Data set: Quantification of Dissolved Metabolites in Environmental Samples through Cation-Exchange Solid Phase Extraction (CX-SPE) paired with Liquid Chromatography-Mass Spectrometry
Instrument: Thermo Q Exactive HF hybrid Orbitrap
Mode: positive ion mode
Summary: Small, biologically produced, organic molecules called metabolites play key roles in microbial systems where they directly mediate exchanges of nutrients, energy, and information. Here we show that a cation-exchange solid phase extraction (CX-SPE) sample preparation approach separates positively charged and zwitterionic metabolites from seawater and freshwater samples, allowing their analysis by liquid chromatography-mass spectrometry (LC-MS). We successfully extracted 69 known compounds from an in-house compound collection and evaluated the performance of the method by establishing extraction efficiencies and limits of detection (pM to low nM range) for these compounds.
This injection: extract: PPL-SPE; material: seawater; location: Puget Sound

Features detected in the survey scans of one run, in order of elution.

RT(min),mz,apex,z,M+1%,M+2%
3.51,251.103,2.1e4,-,-,-
3.51,297.144,2.0e4,-,-,-
3.51,209.013,1.8e4,-,-,-
3.52,174.185,2.3e4,-,-,-
3.54,124.039,8.3e4,-,-,-
3.54,97.084,4.3e4,-,-,-
3.54,168.113,3.3e4,-,-,-
3.54,504.989,2.8e4,-,-,-
3.54,100.051,2.3e4,-,-,-
3.54,149.060,2.1e4,-,-,-
3.54,141.102,1.9e4,-,-,-
3.55,479.118,1.0e5,-,-,-
3.55,505.984,1.0e5,-,-,-
3.55,125.079,6.2e4,-,-,-
3.55,150.055,3.0e4,-,-,-
3.55,210.099,2.4e4,-,-,-
3.55,217.118,2.2e4,-,-,-
3.55,78.956,2.0e4,-,-,-
3.57,170.100,1.3e5,-,-,-
3.57,590.064,5.5e4,-,-,-
3.57,186.222,4.4e4,-,-,-
3.57,293.149,2.7e4,-,-,-
3.57,245.078,2.5e4,-,-,-
3.57,540.535,2.5e4,-,-,-
3.57,279.159,2.3e4,-,-,-
3.57,411.260,2.3e4,-,-,-
3.57,123.041,2.3e4,-,-,-
3.57,210.185,2.2e4,-,-,-
3.57,381.109,2.1e4,-,-,-
3.57,114.055,2.1e4,-,-,-
3.57,247.166,1.9e4,-,-,-
3.59,195.088,2.6e4,-,-,-
3.60,219.134,3.9e4,-,-,-
3.60,318.170,2.6e4,-,-,-
3.60,217.107,2.4e4,-,-,-
3.60,260.160,2.4e4,-,-,-
3.60,174.112,2.0e4,-,-,-
3.60,234.185,1.9e4,-,-,-
3.60,244.264,1.9e4,-,-,-
3.62,324.077,4.4e4,-,-,-
3.62,195.076,3.5e4,-,-,-
3.62,283.128,2.0e4,-,-,-
3.62,261.095,1.9e4,-,-,-
3.63,154.080,1.1e5,-,-,-
3.63,154.050,3.6e4,-,-,-
3.63,91.095,2.4e4,-,-,-
3.63,127.050,2.3e4,-,-,-
3.63,355.102,2.3e4,-,-,-
3.63,316.175,2.2e4,-,-,-
3.63,170.027,1.9e4,-,-,-
3.65,172.091,1.4e5,-,-,-
3.65,354.051,2.2e4,-,-,-
3.65,111.081,2.1e4,-,-,-
3.65,391.190,2.1e4,-,-,-
3.69,209.102,1.8e5,-,-,-
3.69,229.097,6.9e4,-,-,-
3.69,86.097,3.4e4,-,-,-
3.69,291.134,2.6e4,-,-,-
3.69,286.201,2.0e4,-,-,-
3.71,406.056,1.9e4,-,-,-
3.73,254.160,9.0e4,-,-,-
3.73,173.100,8.1e4,-,-,-
3.73,226.128,5.6e4,-,-,-
3.73,238.141,4.5e4,-,-,-
3.73,238.108,1.8e4,-,-,-
3.74,283.165,2.5e4,-,-,-
3.74,214.126,2.2e4,-,-,-
3.74,312.144,2.1e4,-,-,-
3.74,252.049,1.8e4,-,-,-
3.74,132.056,1.8e4,-,-,-
3.76,144.138,8.0e4,-,-,-
3.76,170.081,5.5e4,-,-,-
3.76,246.054,3.4e4,-,-,-
3.76,126.055,2.6e4,-,-,-
3.76,174.106,2.6e4,-,-,-
3.76,231.084,2.1e4,-,-,-
3.76,189.123,2.0e4,-,-,-
3.77,298.176,1.9e4,-,-,-
3.79,388.196,3.0e4,-,-,-
3.79,318.155,2.5e4,-,-,-
3.79,578.274,2.5e4,-,-,-
3.79,261.122,2.5e4,-,-,-
3.79,146.060,2.2e4,-,-,-
3.79,304.175,2.2e4,-,-,-
3.79,384.978,1.9e4,-,-,-
3.80,178.072,4.1e4,-,-,-
3.80,252.123,2.6e4,-,-,-
3.82,124.112,3.7e4,-,-,-
3.82,210.185,2.3e4,-,-,-
3.82,111.044,1.9e4,-,-,-
3.82,188.038,1.9e4,-,-,-
3.82,264.123,1.8e4,-,-,-
3.83,269.035,8.6e4,-,-,-
3.83,116.071,8.3e4,-,-,-
3.83,100.040,2.6e4,-,-,-
3.83,331.201,1.9e4,-,-,-
3.83,280.120,1.8e4,-,-,-
3.85,341.104,6.4e4,-,-,-
3.85,188.092,1.9e4,-,-,-
3.85,165.139,1.9e4,-,-,-
